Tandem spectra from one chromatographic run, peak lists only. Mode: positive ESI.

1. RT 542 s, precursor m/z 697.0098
      m/z intensità
 115.0750        15
 117.0903        13
 186.1249        14
 233.1818        11
 337.1057        18
 355.3041        10
 384.3308       100
 401.3579        58
 447.2982        22
 505.3337        12
 506.3457        10
 563.3773        10
 619.4192        10
 621.4196        16
 665.6065        15
 693.4639        30
 694.4624        17
 695.4718        16

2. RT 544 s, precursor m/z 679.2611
      m/z intensità
 108.0871         3
 117.0919         3
 157.1238         3
 175.1344         3
 337.1083        42
 338.1132         7
 364.3607         2
 365.1410       100
 366.1440        24
 367.1476         3
 381.3911        10
 382.3960         2
 645.6374        10
 646.6414         4
 677.4539         5

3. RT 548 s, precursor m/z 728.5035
      m/z intensità
 117.0923         1
 215.1438         1
 365.1265         1
 389.2484         1
 447.2957         1
 621.4326         1
 679.4687         2
 724.9796         3
 725.4726         2
 728.5056       100

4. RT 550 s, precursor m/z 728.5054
      m/z intensità
  99.0814         1
 117.0928         1
 175.1332         1
 186.1253         1
 244.1706         1
 313.2035         1
 389.2561         1
 447.2994         1
 505.3367         1
 563.3850         1
 621.4264         1
 679.4651         1
 724.9817         1
 725.4407         1
 725.4747         1
 728.5059       100

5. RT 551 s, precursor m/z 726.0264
      m/z intensità
 117.0936        60
 157.1026        53
 175.1320        62
 186.1242        39
 233.1750        35
 313.1931        25
 331.2111        49
 337.1000        36
 389.2509        66
 390.2586        51
 447.3006        99
 505.3376        58
 506.3477        50
 563.3901        63
 564.3852        32
 621.4160        39
 679.4611        40
 723.4013       100
 723.5836        33
 723.6213        31
 724.4052        54
 724.4674        47

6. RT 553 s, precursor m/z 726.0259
      m/z intensità
 115.0777        15
 117.0935        31
 157.1029        11
 175.1327        24
 233.1803        11
 331.2128        11
 337.1086       100
 338.1119        19
 371.2444        12
 389.2538        24
 413.2731        11
 447.2982        20
 505.3379        26
 562.3805        14
 563.3839        17
 621.4146        15
 679.4608        12
 723.4001        27
 723.5991         9
 724.4131        17
 724.4607        15

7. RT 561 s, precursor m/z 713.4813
      m/z intensità
 115.0791         4
 337.1090        12
 690.4700         3
 711.4340         7
 713.4808       100

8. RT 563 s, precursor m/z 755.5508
      m/z intensità
 117.0931        79
 157.1052        90
 175.1340        50
 186.1270        45
 233.1800        37
 244.1694        33
 313.2033        33
 331.2071        29
 337.1089        30
 389.2546        87
 447.2943        59
 503.3178        35
 505.3398       100
 506.3418        44
 563.3848        60
 603.4192        29
 621.4260        80
 669.4446        33
 679.4731        57
 680.4683        32
 737.5093        50
 738.5162        27

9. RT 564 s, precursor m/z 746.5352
      m/z intensità
  99.0823        24
 115.0770        33
 117.0920        98
 157.1058        30
 175.1339        48
 186.1263        25
 233.1759        35
 313.2019        31
 331.2127        31
 387.2399        18
 389.2549        86
 390.2580        19
 447.2970       100
 448.2991        27
 505.3398        85
 506.3429        17
 563.3837        65
 621.4229        64
 622.4241        24
 679.4648        44
 680.4722        22
 737.5057        33

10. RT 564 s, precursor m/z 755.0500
      m/z intensità
 117.0923        85
 157.1029        50
 175.1360        73
 186.1271        71
 215.1501        37
 233.1690        44
 255.1590        28
 331.2123        43
 389.2533        91
 445.2879        29
 447.3014       100
 448.3063        33
 505.3400        94
 561.3593        38
 563.3788        94
 564.3959        27
 619.4028        30
 621.4204        71
 622.4288        33
 679.4671        58
 680.4614        26
 737.5072        49

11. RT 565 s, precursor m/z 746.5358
      m/z intensità
 115.0771        38
 117.0923        84
 157.1045        30
 157.1230        24
 175.1350        75
 186.1248        28
 233.1767        30
 313.2011        26
 331.2126        32
 389.2541        84
 445.2851        27
 447.2979       100
 503.3261        22
 505.3398        76
 506.3450        28
 563.3854        74
 564.3862        22
 621.4277        53
 622.4297        23
 679.4673        53
 680.4716        26
 737.5110        43

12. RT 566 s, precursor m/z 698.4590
      m/z intensità
 101.0616         5
 337.1095         7
 675.4510         6
 675.9651         7
 698.4577       100

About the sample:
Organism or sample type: Homo sapiens
MS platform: maXis
Preparation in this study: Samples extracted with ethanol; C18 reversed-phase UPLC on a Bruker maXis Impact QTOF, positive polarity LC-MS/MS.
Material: skin swab
Clinical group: healthy late preterm infant
Method: C18 RP-UPLC maXis Impact positive mode
Repository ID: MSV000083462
